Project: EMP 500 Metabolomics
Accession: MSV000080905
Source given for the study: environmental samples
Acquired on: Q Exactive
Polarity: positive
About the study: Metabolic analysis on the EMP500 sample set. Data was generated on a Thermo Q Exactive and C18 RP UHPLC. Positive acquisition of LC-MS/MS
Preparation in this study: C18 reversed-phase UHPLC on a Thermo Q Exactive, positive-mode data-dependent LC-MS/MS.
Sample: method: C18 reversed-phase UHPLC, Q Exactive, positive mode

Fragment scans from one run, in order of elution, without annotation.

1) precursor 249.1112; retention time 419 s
124.0870; I=297
162.0428; I=1000
166.0975; I=43
190.0979; I=39
207.1254; I=109

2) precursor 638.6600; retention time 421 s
151.1306; I=42
309.3271; I=354
310.3101; I=1000
311.3126; I=80
327.3362; I=286
570.0737; I=55
593.6025; I=183
612.5732; I=43

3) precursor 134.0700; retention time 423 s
62.9903; I=69
77.0059; I=31
89.0022; I=157
90.0009; I=1000
91.0006; I=328
98.0073; I=127
99.0061; I=617
100.0060; I=254
101.0112; I=89
117.9596; I=30
119.9572; I=212
120.9652; I=48
121.9569; I=79
134.0714; I=336

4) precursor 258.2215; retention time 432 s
80.9481; I=175
87.9770; I=225
90.9766; I=55
104.0083; I=166
107.0602; I=72
107.9576; I=36
121.1374; I=45
160.7986; I=44
190.0209; I=53
217.1628; I=53
258.2217; I=1000

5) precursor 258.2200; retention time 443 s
80.9481; I=564
87.9771; I=443
90.9768; I=257
104.0085; I=385
147.0148; I=49
166.8733; I=34
190.0205; I=87
199.8708; I=38
258.2216; I=1000

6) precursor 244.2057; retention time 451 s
52.0069; I=15
62.0606; I=21
71.9212; I=21
90.9766; I=79
107.9667; I=219
162.9073; I=24
203.0958; I=30
203.1469; I=35
244.2059; I=1000

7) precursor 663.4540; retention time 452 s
51.9292; I=55
57.0705; I=305
72.0061; I=64
72.0561; I=60
73.9497; I=62
81.0156; I=70
90.9770; I=72
140.1723; I=75
198.0292; I=75
327.0782; I=157
383.1417; I=477
439.2040; I=777
495.2652; I=1000
551.3275; I=612
607.3937; I=306

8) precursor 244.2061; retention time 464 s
90.9767; I=156
107.9669; I=359
160.1115; I=20
162.9076; I=21
184.8894; I=25
203.1482; I=21
244.2060; I=1000

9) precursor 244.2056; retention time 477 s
52.9923; I=20
90.9766; I=226
97.0317; I=21
107.9668; I=513
115.0117; I=21
162.0659; I=41
162.9070; I=21
184.8892; I=50
203.0943; I=28
203.1464; I=36
244.2057; I=1000

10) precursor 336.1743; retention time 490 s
80.9481; I=351
82.9451; I=234
90.9767; I=113
94.0575; I=21
256.1337; I=22
336.1742; I=1000

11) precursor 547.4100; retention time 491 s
80.9481; I=1000
90.9767; I=566
158.9643; I=209
184.8895; I=45
206.8936; I=75
216.9232; I=717
226.9518; I=318
284.8138; I=31

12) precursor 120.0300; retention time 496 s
51.9406; I=37
67.9352; I=214
72.9375; I=233
73.9540; I=38
78.9308; I=258
85.0070; I=979
88.0044; I=910
89.0021; I=361
89.9639; I=76
90.9479; I=165
91.9643; I=73
94.0123; I=168
96.9413; I=122
97.0097; I=664
97.0159; I=107
98.0073; I=249
102.0912; I=41
106.0148; I=42
113.9638; I=1000
114.9802; I=126
115.9642; I=268
117.9597; I=287
